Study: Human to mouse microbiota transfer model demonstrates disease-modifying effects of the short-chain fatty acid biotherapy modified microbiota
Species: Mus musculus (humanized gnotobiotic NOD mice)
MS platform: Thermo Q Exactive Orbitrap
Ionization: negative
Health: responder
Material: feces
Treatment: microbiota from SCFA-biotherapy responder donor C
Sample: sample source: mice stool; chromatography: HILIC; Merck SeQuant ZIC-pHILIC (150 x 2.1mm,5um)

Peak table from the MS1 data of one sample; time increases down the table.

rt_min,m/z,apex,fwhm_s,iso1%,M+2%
10.95,150.042,5.6e5,17,-,-
10.95,282.252,3.4e5,34,-,-
10.95,242.067,3.0e5,16,-,-
10.95,310.018,2.9e5,12,-,-
10.95,279.098,2.8e5,34,-,-
10.95,306.098,2.8e5,8,-,-
10.95,194.093,2.7e5,14,-,-
10.97,146.046,2.1e6,28,-,-
10.97,305.125,1.6e6,15,-,-
10.97,287.096,1.4e6,15,-,-
10.97,563.140,1.3e6,26,-,-
10.97,350.071,1.2e6,13,-,-
10.97,253.072,4.3e5,63,-,-
10.98,313.116,4.0e5,16,-,-
10.98,141.019,2.6e5,51,-,-
10.98,140.035,2.3e5,33,-,-
11.00,175.025,9.0e5,14,-,-
11.00,199.072,5.2e5,24,-,-
11.00,191.020,3.0e5,21,-,-
11.00,207.030,2.6e5,17,-,-
11.00,289.141,2.6e5,10,-,-
11.00,225.038,2.5e5,16,-,-
11.00,221.030,2.4e5,11,-,-
11.00,167.002,2.3e5,6,-,-
11.00,112.986,2.3e5,77,-,-
11.01,231.051,2.3e6,20,-,-
11.01,259.093,1.9e6,18,-,-
11.01,181.087,6.9e5,13,-,-
11.01,261.062,5.2e5,20,-,-
11.01,155.035,5.2e5,23,-,-
11.01,309.145,2.9e5,16,-,-
11.01,114.936,2.7e5,65,-,-
11.01,270.110,2.6e5,8,-,-
11.01,147.066,2.3e5,25,-,-
11.03,131.091,5.2e5,13,-,-
11.03,144.030,4.8e5,12,-,-
11.03,178.072,3.7e5,16,-,-
11.03,256.236,3.6e5,36,-,-
11.03,273.087,2.6e5,14,-,-
11.04,185.045,2.0e6,19,9,-
11.04,182.013,5.2e5,14,-,-
11.04,369.141,4.1e5,24,-,-
11.04,398.163,2.3e5,9,-,-
11.06,214.072,1.7e6,24,-,-
11.06,254.103,6.0e5,20,-,-
11.06,140.049,2.6e5,16,-,-
11.06,344.098,2.5e5,17,-,-
11.07,276.074,1.3e6,17,-,-
11.07,115.004,5.6e5,21,-,-
11.07,137.024,3.5e5,16,-,-
11.07,186.041,3.2e5,27,-,-
11.07,385.172,2.9e5,20,-,-
11.07,301.035,2.8e5,34,-,-
11.07,177.067,2.4e5,17,-,-
11.09,176.056,1.5e6,24,-,-
11.09,211.072,4.6e5,17,-,-
11.11,154.051,9.1e5,27,-,-
11.11,445.139,3.7e5,19,-,-
11.11,234.052,3.0e5,16,-,-
11.12,174.077,1.8e6,16,-,-
11.12,261.134,7.3e5,19,-,-
11.12,241.083,3.9e5,21,-,-
11.12,181.060,3.5e5,16,-,-
11.12,356.147,3.2e5,27,-,-
11.12,343.127,3.2e5,17,-,-
11.12,283.130,3.1e5,16,-,-
11.14,204.030,1.5e6,15,-,-
11.14,218.067,8.7e5,26,-,-
11.14,285.061,4.7e5,27,-,-
11.14,360.141,3.7e5,18,-,-
11.14,259.071,3.4e5,16,-,-
11.14,250.072,3.4e5,17,-,-
11.15,89.024,9.4e5,16,-,-
11.15,288.128,7.4e5,20,-,-
11.15,277.129,6.5e5,20,-,-
11.15,189.034,5.4e5,16,-,-
11.15,415.088,2.4e5,13,-,-
11.15,298.056,2.4e5,16,-,-
11.17,184.061,1.1e6,17,-,-
11.17,182.057,9.1e5,23,-,-
11.17,137.036,8.9e5,18,-,-
11.17,332.078,7.3e5,16,-,-
11.17,179.082,6.6e5,16,-,-
11.18,309.107,2.1e6,18,14,-
11.18,239.104,1.0e6,18,-,-
11.18,116.072,8.3e5,23,-,-
11.18,157.051,5.2e5,37,-,-
11.18,325.098,5.2e5,16,-,-
11.18,189.077,4.5e5,26,-,-
11.18,197.093,4.3e5,18,-,-
11.18,323.124,3.9e5,16,-,-
11.18,513.139,2.7e5,16,-,-
11.18,330.132,2.7e5,37,-,-
11.20,260.077,2.6e6,25,12,-
11.20,323.100,2.0e6,19,-,-
11.20,202.018,1.4e6,17,-,-
11.20,273.062,1.3e6,36,-,-
11.20,219.051,8.4e5,25,-,-
11.20,246.062,6.4e5,14,-,-
11.20,191.083,6.1e5,16,-,-
